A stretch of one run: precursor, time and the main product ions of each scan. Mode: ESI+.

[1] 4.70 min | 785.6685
305.1293 | 46
361.1905 | 215
362.1957 | 241
417.2580 | 319
418.2500 | 321
418.2693 | 134
473.3172 | 910
474.3247 | 999

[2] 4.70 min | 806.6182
413.2765 | 104
414.2561 | 49
415.2753 | 110
416.2820 | 72
443.2603 | 40
495.2958 | 999
603.4969 | 76
603.5304 | 206
603.5566 | 98
605.5574 | 145
621.4864 | 254
621.5170 | 107
621.5480 | 155
788.5136 | 58
788.5336 | 94
788.5727 | 90
789.5193 | 67
789.6041 | 40

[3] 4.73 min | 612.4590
59.0624 | 67
139.1219 | 84
301.1398 | 999
357.0748 | 134
456.9982 | 51
457.0143 | 91
487.0379 | 78
487.0664 | 94
505.0599 | 112
577.1918 | 68
594.4750 | 52
595.4149 | 52

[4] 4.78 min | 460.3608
159.0635 | 255
302.1357 | 71
302.1518 | 80
372.3242 | 148
377.1778 | 80
383.3132 | 999
404.2354 | 62
415.2110 | 63
425.2466 | 148
425.3184 | 95
443.2685 | 65
443.3145 | 162
443.3600 | 86
443.3978 | 129

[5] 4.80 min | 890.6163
270.3171 | 631
505.2365 | 59
718.4921 | 36
890.6226 | 999

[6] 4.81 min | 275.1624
98.9738 | 360
105.0265 | 123
113.9537 | 257
128.9601 | 205
154.9894 | 375
154.9995 | 75
168.9435 | 391
204.1832 | 258
231.0606 | 183
256.9621 | 579
275.1623 | 999

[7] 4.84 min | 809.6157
115.1083 | 9
117.0941 | 7
173.1525 | 45
175.1349 | 11
231.1939 | 12
231.2081 | 8
233.1788 | 7
269.7148 | 7
289.2425 | 16
298.7399 | 13
372.2555 | 8
405.3087 | 14
405.3347 | 11
413.2787 | 11
419.3442 | 19
419.3701 | 14
455.1983 | 9
463.3708 | 14
482.3678 | 12
605.5435 | 7
624.4835 | 24
749.3682 | 15
749.4549 | 69
749.4813 | 93
774.5480 | 15
791.6166 | 12
792.4766 | 8
809.6104 | 999

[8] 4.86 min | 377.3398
59.0611 | 6
59.0649 | 5
99.0932 | 9
144.9989 | 14
149.0188 | 20
217.0544 | 47
256.9648 | 117
256.9857 | 11
261.0484 | 23
270.3080 | 15
316.9843 | 13
317.0270 | 13
342.2906 | 13
342.3109 | 17
360.3401 | 18
377.3388 | 999

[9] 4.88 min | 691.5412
184.0725 | 101
301.1407 | 275
413.2656 | 999
691.5394 | 471

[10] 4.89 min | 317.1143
88.1119 | 19
141.0752 | 24
239.1039 | 42
256.9648 | 272
298.8966 | 47
300.1216 | 35
300.2610 | 35
317.1160 | 999

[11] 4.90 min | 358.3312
152.0589 | 44
254.2893 | 53
256.9626 | 146
340.3214 | 275
341.0915 | 999
341.3601 | 89
358.3272 | 376

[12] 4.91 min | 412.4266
58.0697 | 17
59.0621 | 129
125.1022 | 12
284.2896 | 61
284.3192 | 19
296.3156 | 13
296.3312 | 37
323.3158 | 53
324.3211 | 115
338.3717 | 92
338.3878 | 30
354.3720 | 279
371.1693 | 21
377.3526 | 14
394.3584 | 15
394.4138 | 22
394.4380 | 29
395.3414 | 59
395.3697 | 58
395.3871 | 129
412.4275 | 999

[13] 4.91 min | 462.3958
71.0635 | 41
171.1389 | 29
177.0985 | 36
227.1959 | 71
254.2805 | 456
270.3113 | 57
271.3209 | 73
296.2952 | 92
427.2872 | 28
429.0863 | 28
444.3843 | 680
444.4145 | 33
445.1006 | 42
445.1265 | 97
445.1820 | 38
462.3952 | 999

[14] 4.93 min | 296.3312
149.0228 | 999
205.0859 | 158
279.1600 | 139
296.3306 | 261

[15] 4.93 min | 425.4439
59.0621 | 321
88.1121 | 999
102.1319 | 201
299.1923 | 138
327.3434 | 216
338.3424 | 586
352.3650 | 299
366.3627 | 152
367.3698 | 229
379.3765 | 310
407.3902 | 884

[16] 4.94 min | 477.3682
59.0624 | 285
399.3680 | 27
435.2442 | 19
460.2807 | 29
477.3730 | 999

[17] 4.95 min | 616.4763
87.0542 | 16
129.0542 | 69
129.1007 | 156
130.0907 | 65
130.1125 | 23
149.0258 | 24
201.1059 | 28
327.2548 | 234
338.3427 | 155
338.3724 | 209
345.2726 | 28
437.2982 | 41
455.2932 | 127
515.3448 | 22
556.1552 | 23
557.3724 | 35
565.3163 | 47
581.3547 | 18
599.4213 | 97
599.4377 | 282
599.4706 | 73
599.5032 | 36
614.5380 | 25
616.4836 | 999

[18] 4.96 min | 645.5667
88.1125 | 48
105.0654 | 26
133.0803 | 30
366.3668 | 37
366.4033 | 25
367.2602 | 25
367.3928 | 49
367.4258 | 99
460.2671 | 28
554.4655 | 30
585.2928 | 591
585.3433 | 62
628.3881 | 32
628.4073 | 236
628.4235 | 105
628.4968 | 65
645.5704 | 999

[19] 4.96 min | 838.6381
115.1088 | 33
173.1513 | 24
203.1708 | 20
231.1892 | 17
269.7206 | 28
289.2350 | 36
337.2683 | 80
339.2823 | 16
352.3475 | 48
352.3982 | 115
361.2711 | 197
361.2986 | 11
363.2887 | 214
366.4012 | 10
385.2728 | 33
387.2901 | 125
448.4674 | 12
463.3624 | 18
463.3867 | 18
649.5038 | 101
649.5425 | 36
653.5493 | 44
803.5168 | 64
803.5466 | 16
821.5116 | 32
821.5416 | 149
830.1247 | 33
838.6362 | 999

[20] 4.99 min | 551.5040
58.0689 | 21
140.1423 | 51
459.3408 | 17
495.4484 | 95
509.3343 | 25
510.3183 | 417
549.7498 | 19
551.5064 | 999

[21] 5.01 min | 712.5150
59.0587 | 20
88.1132 | 17
322.3535 | 285
434.3503 | 103
630.4324 | 40
630.4608 | 80
654.5340 | 41
671.2794 | 41
695.5801 | 14
712.5153 | 999

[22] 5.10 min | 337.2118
59.0625 | 999
337.2110 | 528

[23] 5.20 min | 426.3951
59.0635 | 184
88.1089 | 20
184.1318 | 24
268.2921 | 13
268.3091 | 16
280.2997 | 64
282.3181 | 42
284.2940 | 61
296.3280 | 40
298.3161 | 14
312.3387 | 18
338.3345 | 24
338.3749 | 67
338.3914 | 51
348.3654 | 39
366.3746 | 11
367.3776 | 11
368.3887 | 281
370.3921 | 12
391.3497 | 12
391.3698 | 20
408.3865 | 239
408.4532 | 32
409.3544 | 36
409.3925 | 28
409.4098 | 45
426.3972 | 999

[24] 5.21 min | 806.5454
184.0737 | 34
262.2513 | 80
264.2728 | 25
280.2628 | 21
341.3187 | 19
414.2719 | 39
528.5258 | 23
546.5214 | 181
564.5377 | 24
603.5289 | 50
621.5284 | 57
621.5643 | 88
661.4431 | 32
661.4867 | 32
665.5098 | 52
693.6525 | 20
708.5779 | 451
709.6015 | 20
726.5294 | 27
726.5859 | 185
788.5679 | 64
806.5508 | 999

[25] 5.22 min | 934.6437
415.1754 | 46
471.2450 | 55
527.3000 | 98
563.2292 | 24
581.2425 | 50
583.3656 | 18
619.2846 | 32
637.2983 | 58
639.4094 | 11
639.4401 | 12
675.3533 | 50
693.3682 | 125
731.4165 | 82
749.4257 | 194
787.4895 | 13
805.4787 | 55
843.5353 | 11
861.5579 | 19
917.6262 | 9
934.6440 | 999

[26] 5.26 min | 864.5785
312.3593 | 136
361.2715 | 254
363.2917 | 454
365.3047 | 999
385.2737 | 693
387.2910 | 414
389.3073 | 370
474.3882 | 55
587.4858 | 56
675.5259 | 57
675.5660 | 43
724.5020 | 62
806.5547 | 292
829.5362 | 161
829.5663 | 92
847.5373 | 462
847.5677 | 297
864.5834 | 980

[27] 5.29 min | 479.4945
58.0679 | 19
88.1132 | 108
89.1162 | 26
140.1438 | 54
405.4312 | 14
416.3992 | 9
421.4121 | 22
438.3212 | 13
461.4187 | 15
479.4951 | 999

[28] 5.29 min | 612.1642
207.0286 | 190
223.0545 | 55
223.0630 | 163
266.9922 | 75
281.0509 | 952
297.0777 | 485
299.0625 | 159
312.3626 | 41
355.0680 | 643
355.0952 | 65
371.0934 | 44
373.0826 | 103
595.1342 | 429
612.1625 | 999

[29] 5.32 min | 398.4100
59.0631 | 454
296.3329 | 43
312.3624 | 83
324.3531 | 90
338.3813 | 177
338.4005 | 70
340.3595 | 625
356.3874 | 54
366.3793 | 58
380.3889 | 341
380.4275 | 999
381.3789 | 51

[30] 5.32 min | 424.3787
57.0737 | 13
59.0627 | 24
88.1140 | 14
133.0814 | 47
141.1266 | 18
239.1459 | 11
254.2952 | 30
282.3094 | 98
282.3217 | 72
284.3092 | 13
298.3082 | 19
298.3373 | 38
312.3266 | 46
312.3657 | 62
364.3898 | 178
365.2131 | 28
366.3770 | 35
381.1618 | 22
382.3694 | 33
389.3941 | 15
406.3503 | 30
406.3868 | 22
406.4145 | 82
406.4679 | 34
407.3396 | 45
407.3638 | 30
407.4097 | 71
424.3809 | 999

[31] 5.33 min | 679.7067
340.3583 | 999
679.7125 | 307

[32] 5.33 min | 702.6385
184.0729 | 289
185.0756 | 49
312.3631 | 999

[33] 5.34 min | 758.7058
312.3628 | 999
368.3909 | 53
573.4972 | 71
758.7055 | 326

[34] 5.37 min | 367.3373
88.1124 | 999
89.1150 | 379
280.1034 | 64
322.3104 | 96
332.3350 | 61
350.3543 | 130
367.3357 | 385

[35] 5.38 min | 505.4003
59.0629 | 297
487.3635 | 29
487.3915 | 29
496.8757 | 30
505.4033 | 999

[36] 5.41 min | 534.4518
88.1123 | 788
143.1140 | 61
239.1233 | 52
251.0379 | 40
256.3015 | 54
307.1009 | 217
312.3659 | 75
363.1802 | 251
419.2355 | 187
457.1465 | 73
475.2903 | 314
517.3083 | 58
517.3455 | 733
534.4485 | 999

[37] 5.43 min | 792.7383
312.3612 | 999
385.2709 | 113
705.5281 | 66
792.7479 | 414

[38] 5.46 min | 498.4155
137.0946 | 60
165.0896 | 631
193.0862 | 228
211.0966 | 302
312.3598 | 70
440.4397 | 52
463.3802 | 999
481.4011 | 45
498.4164 | 619

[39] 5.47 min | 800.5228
149.0250 | 7
184.0764 | 10
339.2981 | 7
391.2811 | 19
392.2857 | 77
410.4351 | 63
595.4700 | 23
601.5171 | 23
617.4549 | 172
627.5195 | 10
713.4125 | 20
741.4227 | 36
741.4583 | 79
741.5042 | 16
742.5350 | 21
800.5261 | 999

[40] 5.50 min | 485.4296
59.0628 | 999
132.1348 | 238
132.1420 | 243
301.1505 | 445
326.3854 | 103
384.3828 | 112
409.4143 | 230
427.4308 | 59
427.4505 | 236

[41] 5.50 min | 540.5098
59.0623 | 198
88.1147 | 47
235.0880 | 22
235.1031 | 22
253.1087 | 46
264.2789 | 58
312.3623 | 51
326.3701 | 26
326.3834 | 26
482.4691 | 142
487.4382 | 63
504.5527 | 80
505.4718 | 48
523.3235 | 49
523.3978 | 90
540.5077 | 999

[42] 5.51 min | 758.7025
282.3148 | 156
312.3632 | 450
326.3427 | 115
368.3521 | 999
758.6960 | 155

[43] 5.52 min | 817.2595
59.0640 | 58
184.0668 | 22
184.0766 | 34
339.2870 | 11
339.3091 | 42
340.3056 | 21
368.3491 | 33
369.3536 | 33
369.3732 | 22
389.2978 | 11
463.3656 | 37
601.5007 | 127
626.5398 | 14
628.5264 | 127
628.5645 | 48
636.5922 | 44
637.6290 | 44
684.4218 | 60
698.4444 | 25
730.5153 | 202
759.5222 | 63
800.5376 | 16
817.2570 | 999

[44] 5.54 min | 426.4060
59.0629 | 264
111.0817 | 14
135.1143 | 12
268.3046 | 22
282.3177 | 29
296.3218 | 18
298.3156 | 29
326.3314 | 77
342.3391 | 13
368.3521 | 196
368.3727 | 62
408.4134 | 103
409.4069 | 207
426.4005 | 999

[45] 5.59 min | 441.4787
59.0622 | 53
88.1121 | 999
102.0872 | 52
102.1287 | 128
285.2928 | 43
340.3602 | 256
354.3703 | 185
383.3066 | 56
383.4176 | 125
423.4031 | 119
424.4261 | 172
441.4767 | 959

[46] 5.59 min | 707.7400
285.2424 | 129
286.2472 | 83
313.2758 | 63
354.3729 | 999
368.3458 | 56
368.3632 | 80
368.4191 | 112
382.4055 | 50
509.4922 | 108
510.4954 | 372
528.5220 | 54
707.7445 | 484

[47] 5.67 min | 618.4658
88.1133 | 203
562.4032 | 110
618.4647 | 999

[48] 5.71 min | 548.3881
251.0419 | 46
282.3124 | 99
307.1124 | 212
363.1715 | 454
419.2351 | 369
472.4128 | 278
475.2980 | 999
490.4324 | 189
531.4086 | 82
548.3861 | 74

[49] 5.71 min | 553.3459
256.1663 | 71
298.3447 | 179
313.1791 | 358
313.2744 | 83
495.2399 | 88
497.2804 | 999
535.5010 | 46

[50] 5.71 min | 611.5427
57.0726 | 6
59.0650 | 5
69.0684 | 8
97.1011 | 16
289.2886 | 7
298.3436 | 123
299.3485 | 130
307.3052 | 12
355.0728 | 8
443.1715 | 29
499.1973 | 9
499.2376 | 121
551.3022 | 13
555.2957 | 76
594.4540 | 10
611.5381 | 999

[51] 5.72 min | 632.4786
102.1277 | 87
298.3462 | 276
299.3494 | 183
354.3727 | 106
354.4086 | 999
632.4792 | 468

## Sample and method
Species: Mus musculus
Sample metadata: treatment: high-fat diet plus streptozotocin, diet reversed to control; time: 24 weeks of age; material: dorsal root ganglia; strain: C57BL/6
Project: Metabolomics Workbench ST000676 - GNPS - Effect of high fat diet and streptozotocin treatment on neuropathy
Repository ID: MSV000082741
